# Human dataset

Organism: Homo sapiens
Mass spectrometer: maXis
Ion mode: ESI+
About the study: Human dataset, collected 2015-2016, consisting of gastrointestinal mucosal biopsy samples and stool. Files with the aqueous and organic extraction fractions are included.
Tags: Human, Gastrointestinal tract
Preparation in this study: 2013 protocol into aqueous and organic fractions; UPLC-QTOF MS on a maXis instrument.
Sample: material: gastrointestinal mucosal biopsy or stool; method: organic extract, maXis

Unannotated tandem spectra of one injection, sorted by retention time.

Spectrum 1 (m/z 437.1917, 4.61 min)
Product m/z | INTENSITY
:--- | :---
98.980 | 38
109.010 | 38
119.085 | 44
128.952 | 34
133.105 | 36
139.008 | 32
144.991 | 42
159.017 | 32
170.004 | 33
257.032 | 42
271.219 | 31
277.167 | 31
281.106 | 35
303.117 | 74
338.002 | 36
347.144 | 39
362.207 | 49
377.267 | 34
394.030 | 33
417.272 | 32
435.259 | 36
437.192 | 999

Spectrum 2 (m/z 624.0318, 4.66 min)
Product m/z | INTENSITY
:--- | :---
393.969 | 35
475.991 | 31
477.987 | 51
540.005 | 126
558.015 | 40
622.028 | 999

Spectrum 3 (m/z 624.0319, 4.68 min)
Product m/z | INTENSITY
:--- | :---
393.970 | 36
475.991 | 33
477.988 | 56
540.005 | 138
558.014 | 51
622.029 | 999
624.030 | 31

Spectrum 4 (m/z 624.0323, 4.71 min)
Product m/z | INTENSITY
:--- | :---
393.969 | 33
475.992 | 36
477.988 | 43
540.005 | 120
558.014 | 39
622.029 | 999

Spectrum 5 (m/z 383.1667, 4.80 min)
Product m/z | INTENSITY
:--- | :---
92.876 | 71
98.986 | 71
101.059 | 79
121.062 | 69
130.002 | 63
137.055 | 64
138.991 | 62
147.116 | 113
164.009 | 68
172.138 | 66
175.015 | 999
183.013 | 65
193.033 | 75
227.046 | 140
229.922 | 63
231.078 | 115
266.152 | 65
268.939 | 69
274.173 | 66
275.068 | 330
331.130 | 984
336.952 | 73

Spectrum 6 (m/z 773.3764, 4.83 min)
Product m/z | INTENSITY
:--- | :---
175.015 | 115
231.076 | 47
275.068 | 55
331.130 | 999
332.133 | 157
333.135 | 33
387.192 | 773
388.196 | 185

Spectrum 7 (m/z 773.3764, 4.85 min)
Product m/z | INTENSITY
:--- | :---
175.014 | 201
231.077 | 71
275.069 | 35
331.129 | 999
332.133 | 103
387.192 | 512
388.199 | 130
437.191 | 99
438.193 | 33
453.184 | 32

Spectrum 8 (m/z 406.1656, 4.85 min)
Product m/z | INTENSITY
:--- | :---
98.982 | 58
133.061 | 59
172.998 | 60
175.015 | 999
176.014 | 84
177.018 | 82
225.039 | 77
231.076 | 100
247.126 | 72
275.067 | 115
276.073 | 88
290.108 | 56
293.180 | 58
304.107 | 52
304.165 | 58
322.206 | 60
331.076 | 86
331.129 | 637
332.135 | 205
333.132 | 83
375.184 | 52
387.187 | 88

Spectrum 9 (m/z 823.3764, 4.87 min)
Product m/z | INTENSITY
:--- | :---
120.088 | 62
268.164 | 63
345.062 | 56
378.185 | 56
407.195 | 59
409.167 | 102
409.226 | 69
409.241 | 75
411.276 | 70
435.267 | 56
437.190 | 999
438.195 | 453
439.199 | 93
453.676 | 65
526.621 | 56
529.146 | 56
537.925 | 66
567.149 | 61
579.519 | 64
590.141 | 58
607.076 | 68
699.390 | 63

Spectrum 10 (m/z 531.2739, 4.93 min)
Product m/z | INTENSITY
:--- | :---
107.086 | 34
119.086 | 999
120.089 | 91
133.065 | 161
135.080 | 79
263.127 | 114

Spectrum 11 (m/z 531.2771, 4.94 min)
Product m/z | INTENSITY
:--- | :---
107.086 | 37
119.087 | 999
120.090 | 94
133.066 | 167
135.081 | 103
263.129 | 106

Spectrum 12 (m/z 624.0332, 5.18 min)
Product m/z | INTENSITY
:--- | :---
475.992 | 34
477.988 | 50
540.006 | 113
558.015 | 41
622.029 | 999

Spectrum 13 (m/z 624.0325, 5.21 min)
Product m/z | INTENSITY
:--- | :---
393.970 | 35
475.990 | 30
477.989 | 48
540.005 | 109
558.015 | 39
622.029 | 999

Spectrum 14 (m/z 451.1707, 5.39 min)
Product m/z | INTENSITY
:--- | :---
72.098 | 133
98.985 | 154
155.010 | 162
156.889 | 96
173.131 | 99
175.222 | 108
185.009 | 113
196.093 | 99
207.139 | 104
249.956 | 95
263.090 | 116
263.166 | 101
275.158 | 142
290.230 | 105
298.136 | 121
311.260 | 339
312.262 | 166
313.202 | 137
354.198 | 99
356.232 | 108
393.159 | 101
451.170 | 999

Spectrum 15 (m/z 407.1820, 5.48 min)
Product m/z | INTENSITY
:--- | :---
121.103 | 95
124.123 | 99
137.004 | 89
152.039 | 75
160.127 | 86
165.059 | 100
172.045 | 87
185.022 | 77
264.117 | 76
272.166 | 73
276.820 | 75
293.081 | 82
303.120 | 77
305.790 | 87
319.189 | 95
324.712 | 90
328.783 | 78
337.209 | 81
345.971 | 76
359.843 | 80
405.255 | 82
407.180 | 999

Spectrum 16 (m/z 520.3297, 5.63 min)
Product m/z | INTENSITY
:--- | :---
104.105 | 257
124.997 | 77
184.070 | 999
185.072 | 59
337.265 | 34
502.316 | 41
520.328 | 189

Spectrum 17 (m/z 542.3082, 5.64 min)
Product m/z | INTENSITY
:--- | :---
104.105 | 325
146.978 | 195
184.069 | 60
337.265 | 120
338.269 | 32
473.185 | 32
483.236 | 999
484.238 | 270
485.240 | 51
502.315 | 31
542.308 | 163

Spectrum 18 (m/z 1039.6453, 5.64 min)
Product m/z | INTENSITY
:--- | :---
104.105 | 128
184.069 | 225
502.314 | 60
520.327 | 999
521.330 | 240
522.332 | 43
1039.644 | 100

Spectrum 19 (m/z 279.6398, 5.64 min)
Product m/z | INTENSITY
:--- | :---
98.982 | 107
104.104 | 342
112.988 | 376
118.918 | 247
124.996 | 226
135.919 | 80
136.928 | 299
139.025 | 95
154.938 | 259
162.942 | 381
166.059 | 175
172.951 | 127
180.953 | 271
184.068 | 999
185.069 | 123
192.952 | 256
198.961 | 244
210.961 | 207
216.973 | 198
224.101 | 69
228.973 | 83
240.094 | 99

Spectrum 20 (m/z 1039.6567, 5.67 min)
Product m/z | INTENSITY
:--- | :---
104.107 | 261
184.072 | 234
502.321 | 102
520.332 | 999
521.335 | 249
522.338 | 46
534.352 | 40
542.314 | 129
1039.661 | 90

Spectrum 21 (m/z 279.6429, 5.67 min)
Product m/z | INTENSITY
:--- | :---
104.106 | 652
112.991 | 478
117.097 | 140
118.919 | 358
124.998 | 364
128.065 | 129
131.000 | 139
135.921 | 262
136.929 | 625
154.939 | 348
162.945 | 608
163.012 | 135
166.062 | 199
180.956 | 695
181.959 | 140
184.072 | 999
192.955 | 189
198.968 | 194
199.969 | 132
210.965 | 209
228.976 | 130
236.981 | 209

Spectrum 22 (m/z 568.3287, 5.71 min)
Product m/z | INTENSITY
:--- | :---
104.106 | 174
124.997 | 67
184.070 | 999
185.073 | 87
550.316 | 72
568.328 | 207

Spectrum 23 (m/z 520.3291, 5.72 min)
Product m/z | INTENSITY
:--- | :---
104.105 | 236
124.997 | 109
146.979 | 252
166.057 | 31
184.070 | 999
185.073 | 53
258.104 | 61
313.268 | 269
314.272 | 56
337.266 | 44
433.220 | 74
459.239 | 108
460.242 | 43
502.321 | 36
518.309 | 34
520.328 | 134

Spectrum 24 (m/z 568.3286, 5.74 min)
Product m/z | INTENSITY
:--- | :---
104.106 | 165
124.998 | 84
184.070 | 999
185.073 | 64
550.317 | 49
568.328 | 164

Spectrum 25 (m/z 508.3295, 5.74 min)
Product m/z | INTENSITY
:--- | :---
95.084 | 35
98.981 | 39
104.106 | 186
124.999 | 101
135.115 | 40
140.065 | 36
147.113 | 34
155.008 | 47
166.060 | 32
173.018 | 48
184.070 | 999
185.071 | 92
247.054 | 41
258.106 | 40
325.267 | 60
337.266 | 309
338.271 | 104
490.319 | 49
491.323 | 48
508.329 | 157

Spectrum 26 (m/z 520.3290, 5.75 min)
Product m/z | INTENSITY
:--- | :---
98.983 | 49
104.106 | 250
124.999 | 95
146.978 | 88
184.070 | 999
185.073 | 58
258.103 | 44
313.266 | 113
459.234 | 46
502.318 | 45
520.328 | 116

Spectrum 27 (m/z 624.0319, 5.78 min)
Product m/z | INTENSITY
:--- | :---
393.969 | 38
455.987 | 34
477.988 | 56
540.005 | 128
558.015 | 47
622.029 | 999

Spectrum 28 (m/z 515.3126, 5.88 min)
Product m/z | INTENSITY
:--- | :---
104.108 | 331
146.982 | 168
162.946 | 37
184.073 | 45
313.273 | 218
314.276 | 31
459.248 | 999
460.251 | 88
478.327 | 92

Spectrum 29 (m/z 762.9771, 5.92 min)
Product m/z | INTENSITY
:--- | :---
104.107 | 999
105.112 | 62
146.979 | 67
184.073 | 264
185.076 | 73
240.100 | 58
313.273 | 177
459.247 | 456
460.250 | 113
478.321 | 242
479.337 | 55
485.773 | 135
486.277 | 65
496.338 | 77
497.333 | 55
515.310 | 287
515.814 | 142
516.313 | 117
518.318 | 609
519.325 | 157
520.328 | 57
762.983 | 65

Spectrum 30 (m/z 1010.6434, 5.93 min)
Product m/z | INTENSITY
:--- | :---
103.970 | 30
104.108 | 432
105.111 | 94
184.071 | 81
459.246 | 449
460.252 | 53
478.326 | 59
487.266 | 35
496.343 | 150
497.342 | 31
510.378 | 38
515.313 | 61
518.320 | 999
519.324 | 144
519.402 | 45
522.356 | 33
599.429 | 42
599.538 | 30
614.839 | 31
686.831 | 31
762.966 | 61

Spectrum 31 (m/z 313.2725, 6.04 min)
Product m/z | INTENSITY
:--- | :---
95.088 | 73
119.955 | 74
148.942 | 75
184.069 | 121
191.106 | 91
206.923 | 77
213.112 | 80
219.133 | 144
235.059 | 112
235.168 | 98
243.114 | 74
245.111 | 100
254.139 | 133
255.114 | 87
263.143 | 235
270.780 | 83
272.152 | 158
272.212 | 92
273.139 | 382
275.110 | 77
281.158 | 999
311.120 | 156

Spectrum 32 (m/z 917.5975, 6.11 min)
Product m/z | INTENSITY
:--- | :---
155.011 | 46
198.052 | 59
216.065 | 54
266.283 | 147
267.288 | 37
284.294 | 120
308.293 | 82
339.288 | 999
340.292 | 211
341.292 | 42
419.255 | 65
420.285 | 93
438.297 | 680
439.297 | 163
462.297 | 293
463.302 | 71
480.308 | 880
481.310 | 184
482.314 | 46
482.357 | 40

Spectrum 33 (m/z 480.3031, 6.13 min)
Product m/z | INTENSITY
:--- | :---
121.100 | 33
135.115 | 39
155.008 | 53
173.018 | 38
184.071 | 41
265.247 | 43
308.290 | 181
309.292 | 31
339.285 | 999
340.288 | 190
341.291 | 32

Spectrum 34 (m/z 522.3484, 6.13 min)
Product m/z | INTENSITY
:--- | :---
104.106 | 152
124.998 | 50
184.071 | 999
185.074 | 60
339.284 | 49
504.337 | 45
522.347 | 187

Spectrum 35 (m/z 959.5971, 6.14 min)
Product m/z | INTENSITY
:--- | :---
104.106 | 106
184.070 | 255
339.284 | 47
462.293 | 33
480.302 | 70
480.336 | 104
485.258 | 46
504.337 | 79
505.335 | 41
522.346 | 999
523.351 | 260
524.355 | 46
544.327 | 57
545.332 | 40

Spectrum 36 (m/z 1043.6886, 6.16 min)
Product m/z | INTENSITY
:--- | :---
104.106 | 128
184.071 | 201
504.337 | 46
522.349 | 999
523.351 | 293
524.354 | 44
1043.689 | 140

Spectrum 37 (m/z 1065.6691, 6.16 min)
Product m/z | INTENSITY
:--- | :---
104.106 | 342
184.071 | 44
485.257 | 329
486.259 | 114
522.347 | 98
541.320 | 32
544.329 | 999
545.332 | 278
546.336 | 43
1065.668 | 135

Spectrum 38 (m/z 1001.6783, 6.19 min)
Product m/z | INTENSITY
:--- | :---
104.106 | 208
184.071 | 306
240.096 | 31
258.105 | 31
480.337 | 707
481.340 | 201
482.342 | 40
504.335 | 85
522.348 | 999
523.351 | 293
524.353 | 82
1001.676 | 123

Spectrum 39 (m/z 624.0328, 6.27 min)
Product m/z | INTENSITY
:--- | :---
393.969 | 44
455.987 | 34
477.988 | 47
540.005 | 118
558.015 | 39
622.028 | 999

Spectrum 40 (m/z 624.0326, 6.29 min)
Product m/z | INTENSITY
:--- | :---
393.970 | 33
475.993 | 34
477.989 | 50
540.005 | 128
558.015 | 46
622.029 | 999

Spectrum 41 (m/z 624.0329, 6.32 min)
Product m/z | INTENSITY
:--- | :---
393.968 | 34
477.988 | 50
540.004 | 129
558.014 | 39
622.029 | 999

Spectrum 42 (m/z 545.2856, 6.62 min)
Product m/z | INTENSITY
:--- | :---
104.106 | 173
123.121 | 108
146.981 | 157
154.944 | 88
155.009 | 115
173.026 | 118
184.073 | 596
185.075 | 94
195.001 | 133
207.997 | 277
341.302 | 999
342.305 | 107
443.252 | 175
459.215 | 105
460.205 | 98
461.262 | 725
462.256 | 110
477.228 | 283
478.221 | 191
487.276 | 116
488.286 | 91
495.235 | 233

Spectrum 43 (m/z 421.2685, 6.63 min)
Product m/z | INTENSITY
:--- | :---
112.999 | 199
119.082 | 129
121.064 | 140
133.063 | 152
145.113 | 176
155.111 | 163
191.136 | 140
195.168 | 150
195.959 | 142
196.173 | 138
235.167 | 127
239.253 | 133
240.096 | 207
255.082 | 131
285.108 | 199
313.946 | 163
321.140 | 135
357.058 | 180
358.976 | 138
410.837 | 148
419.181 | 999
419.280 | 224

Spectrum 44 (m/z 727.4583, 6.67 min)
Product m/z | INTENSITY
:--- | :---
184.075 | 51
185.084 | 15
193.140 | 17
199.122 | 15
215.092 | 15
221.234 | 19
230.121 | 15
278.246 | 17
313.278 | 25
319.909 | 17
347.411 | 16
350.195 | 16
352.994 | 15
435.197 | 15
466.239 | 17
481.103 | 16
570.273 | 17
581.190 | 16
630.792 | 15
721.483 | 16
725.471 | 17
727.457 | 999

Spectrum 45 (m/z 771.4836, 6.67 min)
Product m/z | INTENSITY
:--- | :---
157.083 | 22
158.914 | 24
169.026 | 21
178.156 | 20
184.072 | 43
214.094 | 21
273.215 | 20
277.090 | 21
291.250 | 20
303.982 | 22
305.992 | 23
368.991 | 22
445.156 | 21
446.070 | 21
493.225 | 27
502.334 | 22
517.668 | 27
550.949 | 22
555.671 | 21
653.417 | 24
746.915 | 22
771.483 | 999

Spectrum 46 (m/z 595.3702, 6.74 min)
Product m/z | INTENSITY
:--- | :---
102.068 | 10
121.068 | 10
122.068 | 9
134.090 | 9
142.057 | 10
143.065 | 10
156.070 | 10
170.014 | 9
171.062 | 11
184.072 | 18
214.119 | 20
243.117 | 12
301.134 | 12
317.119 | 17
344.023 | 9
380.459 | 10
457.228 | 10
470.230 | 10
509.266 | 29
511.262 | 10
593.837 | 10
595.370 | 999

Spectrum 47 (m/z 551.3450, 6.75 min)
Product m/z | INTENSITY
:--- | :---
126.063 | 9
142.057 | 15
143.056 | 9
147.112 | 9
155.066 | 13
156.071 | 11
184.070 | 21
186.082 | 20
199.094 | 21
214.116 | 9
215.085 | 20
228.979 | 13
240.094 | 11
242.018 | 10
271.834 | 10
287.148 | 12
331.166 | 11
464.486 | 10
465.239 | 13
479.255 | 14
507.342 | 11
551.345 | 999

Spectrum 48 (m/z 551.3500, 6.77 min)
Product m/z | INTENSITY
:--- | :---
104.105 | 51
171.059 | 15
184.072 | 124
186.086 | 16
211.034 | 15
240.099 | 29
257.997 | 20
258.019 | 16
282.007 | 30
284.006 | 14
341.305 | 26
465.236 | 38
489.277 | 25
490.279 | 16
506.354 | 92
507.354 | 27
522.257 | 24
524.261 | 18
524.365 | 36
526.248 | 37
540.269 | 18
551.349 | 999

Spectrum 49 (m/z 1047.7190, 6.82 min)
Product m/z | INTENSITY
:--- | :---
104.106 | 151
184.071 | 267
258.106 | 33
506.353 | 63
524.363 | 999
525.367 | 279
526.368 | 47
546.342 | 32
1047.713 | 93

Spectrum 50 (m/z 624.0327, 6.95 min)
Product m/z | INTENSITY
:--- | :---
477.988 | 45
540.004 | 119
558.014 | 39
622.028 | 999

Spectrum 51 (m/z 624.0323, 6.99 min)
Product m/z | INTENSITY
:--- | :---
393.969 | 40
455.987 | 36
475.993 | 43
477.988 | 53
540.006 | 140
558.015 | 45
622.029 | 999

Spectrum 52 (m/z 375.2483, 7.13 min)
Product m/z | INTENSITY
:--- | :---
103.042 | 107
110.110 | 109
119.090 | 118
139.923 | 129
145.096 | 112
147.080 | 109
149.056 | 112
151.009 | 116
173.133 | 111
175.015 | 114
184.072 | 114
191.005 | 116
235.974 | 114
249.111 | 151
262.923 | 109
275.838 | 120
277.839 | 118
289.150 | 135
289.225 | 131
300.141 | 230
323.131 | 112
375.249 | 999

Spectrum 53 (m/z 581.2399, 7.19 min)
Product m/z | INTENSITY
:--- | :---
147.114 | 75
155.017 | 58
159.076 | 68
161.092 | 79
179.106 | 64
202.969 | 60
217.158 | 63
219.174 | 107
227.046 | 53
239.043 | 68
260.164 | 127
313.121 | 83
324.025 | 55
337.169 | 64
346.170 | 150
347.177 | 80
393.086 | 509
394.086 | 87
395.092 | 62
525.179 | 247
526.181 | 199
581.239 | 999

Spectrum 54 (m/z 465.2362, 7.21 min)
Product m/z | INTENSITY
:--- | :---
112.998 | 21
155.011 | 19
161.096 | 36
253.064 | 22
292.294 | 16
294.315 | 113
295.317 | 29
309.122 | 31
309.157 | 15
310.129 | 19
312.326 | 40
332.136 | 22
333.130 | 26
339.287 | 21
353.110 | 44
379.169 | 19
409.173 | 166
410.178 | 35
411.181 | 16
463.222 | 19
463.300 | 47
465.236 | 999

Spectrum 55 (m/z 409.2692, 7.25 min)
Product m/z | INTENSITY
:--- | :---
94.991 | 65
101.987 | 68
113.000 | 536
113.020 | 112
114.091 | 115
121.073 | 58
131.989 | 57
133.061 | 58
136.998 | 60
139.016 | 58
142.005 | 63
169.027 | 999
174.993 | 74
175.975 | 57
184.018 | 68
229.946 | 62
261.073 | 58
275.119 | 65
292.058 | 57
295.274 | 57
311.756 | 73
329.981 | 57

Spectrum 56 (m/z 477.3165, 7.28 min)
Product m/z | INTENSITY
:--- | :---
113.003 | 73
145.099 | 69
171.120 | 72
172.068 | 68
172.990 | 68
177.053 | 73
178.965 | 74
179.015 | 73
191.104 | 69
205.004 | 97
213.126 | 83
219.882 | 82
240.108 | 86
291.220 | 69
300.985 | 72
337.162 | 87
337.209 | 83
355.205 | 73
363.200 | 111
402.177 | 69
445.722 | 78
477.317 | 999

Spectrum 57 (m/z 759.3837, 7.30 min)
Product m/z | INTENSITY
:--- | :---
98.986 | 79
116.976 | 64
119.086 | 86
124.999 | 120
184.073 | 999
185.071 | 83
369.203 | 143
370.210 | 112
371.209 | 77
389.263 | 146
390.271 | 79
391.187 | 286
391.278 | 374
392.188 | 72
392.284 | 139
393.261 | 88
393.286 | 73
409.198 | 291
410.201 | 109
411.204 | 119
441.794 | 74
471.879 | 68

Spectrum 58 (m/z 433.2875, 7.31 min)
Product m/z | INTENSITY
:--- | :---
97.992 | 109
119.086 | 183
136.066 | 120
149.025 | 135
155.069 | 118
168.017 | 130
169.025 | 172
173.940 | 115
177.100 | 113
191.007 | 111
209.135 | 118
283.092 | 122
312.898 | 111
317.237 | 133
328.834 | 144
335.176 | 117
368.747 | 120
391.190 | 239
392.195 | 148
408.226 | 137
409.193 | 268
433.292 | 999

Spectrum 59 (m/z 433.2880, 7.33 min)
Product m/z | INTENSITY
:--- | :---
112.999 | 282
119.086 | 166
141.967 | 137
142.071 | 139
149.023 | 124
154.105 | 139
163.050 | 124
169.026 | 278
171.063 | 111
184.884 | 109
197.040 | 133
201.022 | 111
255.819 | 114
259.085 | 112
277.076 | 149
283.142 | 137
292.038 | 116
321.229 | 112
322.235 | 116
354.220 | 124
373.188 | 120
433.287 | 999

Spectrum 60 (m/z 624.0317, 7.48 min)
Product m/z | INTENSITY
:--- | :---
393.970 | 34
413.976 | 31
475.992 | 35
477.988 | 54
540.004 | 145
558.015 | 56
622.029 | 999

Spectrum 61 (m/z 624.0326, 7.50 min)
Product m/z | INTENSITY
:--- | :---
393.970 | 36
455.986 | 35
475.991 | 37
477.988 | 59
540.005 | 132
558.013 | 56
622.029 | 999

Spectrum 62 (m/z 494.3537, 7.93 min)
Product m/z | INTENSITY
:--- | :---
95.085 | 53
124.999 | 31
155.010 | 78
184.068 | 53
322.342 | 999
323.345 | 174
340.353 | 194
341.357 | 57
420.319 | 58
421.314 | 37
465.231 | 38
476.346 | 85
494.353 | 121

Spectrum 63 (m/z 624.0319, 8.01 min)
Product m/z | INTENSITY
:--- | :---
393.969 | 41
477.989 | 56
540.005 | 127
558.014 | 48
622.029 | 999
